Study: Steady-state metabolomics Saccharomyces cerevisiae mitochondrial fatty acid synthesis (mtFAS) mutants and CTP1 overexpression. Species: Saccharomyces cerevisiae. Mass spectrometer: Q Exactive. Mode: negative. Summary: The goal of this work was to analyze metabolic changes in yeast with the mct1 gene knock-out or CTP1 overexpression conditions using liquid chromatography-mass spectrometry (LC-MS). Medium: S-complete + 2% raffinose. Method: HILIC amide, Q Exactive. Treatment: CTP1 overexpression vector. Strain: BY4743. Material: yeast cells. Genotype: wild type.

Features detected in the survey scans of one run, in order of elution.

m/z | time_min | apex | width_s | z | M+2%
79.030 | 4.92 | 2.4e6 | 4 | - | -
186.042 | 4.92 | 2.1e6 | 8 | - | -
120.061 | 4.92 | 1.3e6 | 2 | - | -
108.034 | 4.92 | 1.3e6 | 4 | - | -
155.037 | 4.93 | 7.3e6 | 8 | - | -
159.032 | 4.93 | 6.7e6 | 4 | - | -
143.037 | 4.93 | 6.5e6 | 8 | - | -
170.047 | 4.93 | 5.7e6 | 4 | - | -
82.041 | 4.93 | 5.6e6 | 4 | - | -
182.047 | 4.93 | 5.5e6 | 8 | - | -
197.058 | 4.93 | 2.4e6 | 6 | - | -
177.042 | 4.93 | 2.0e6 | 7 | - | -
94.005 | 4.93 | 1.9e6 | 3 | - | -
239.069 | 4.93 | 1.8e6 | 11 | - | -
250.085 | 4.93 | 1.7e6 | 4 | - | -
221.058 | 4.93 | 1.5e6 | 3 | - | -
136.015 | 4.93 | 1.4e6 | 7 | - | -
174.031 | 4.93 | 1.4e6 | 5 | - | -
170.024 | 4.93 | 3.0e6 | 1 | - | -
216.053 | 4.93 | 1.5e6 | 7 | - | -
147.040 | 4.93 | 1.4e6 | 7 | - | -
77.014 | 4.94 | 2.6e6 | 4 | - | -
130.029 | 4.94 | 1.9e6 | 4 | - | -
156.032 | 4.94 | 1.8e6 | 4 | - | -
92.014 | 4.94 | 1.3e6 | 7 | - | -
134.041 | 4.96 | 2.3e6 | 4 | - | -
253.217 | 4.96 | 2.3e6 | 4 | - | -
91.034 | 4.96 | 1.8e6 | 15 | - | -
93.010 | 4.97 | 8.2e6 | 12 | - | -
133.041 | 4.97 | 4.6e6 | 3 | - | -
121.028 | 4.97 | 3.6e6 | 2 | - | -
144.044 | 4.97 | 3.0e6 | 2 | - | -
118.005 | 4.97 | 2.3e6 | 6 | - | -
119.049 | 4.97 | 1.8e6 | 7 | - | -
167.037 | 4.97 | 1.5e6 | 5 | - | -
90.013 | 4.97 | 1.4e6 | 7 | - | -
123.032 | 4.98 | 1.7e6 | 8 | - | -
82.030 | 4.98 | 5.7e6 | 4 | - | -
82.041 | 4.98 | 5.2e6 | 4 | - | -
106.046 | 4.98 | 1.8e6 | 7 | - | -
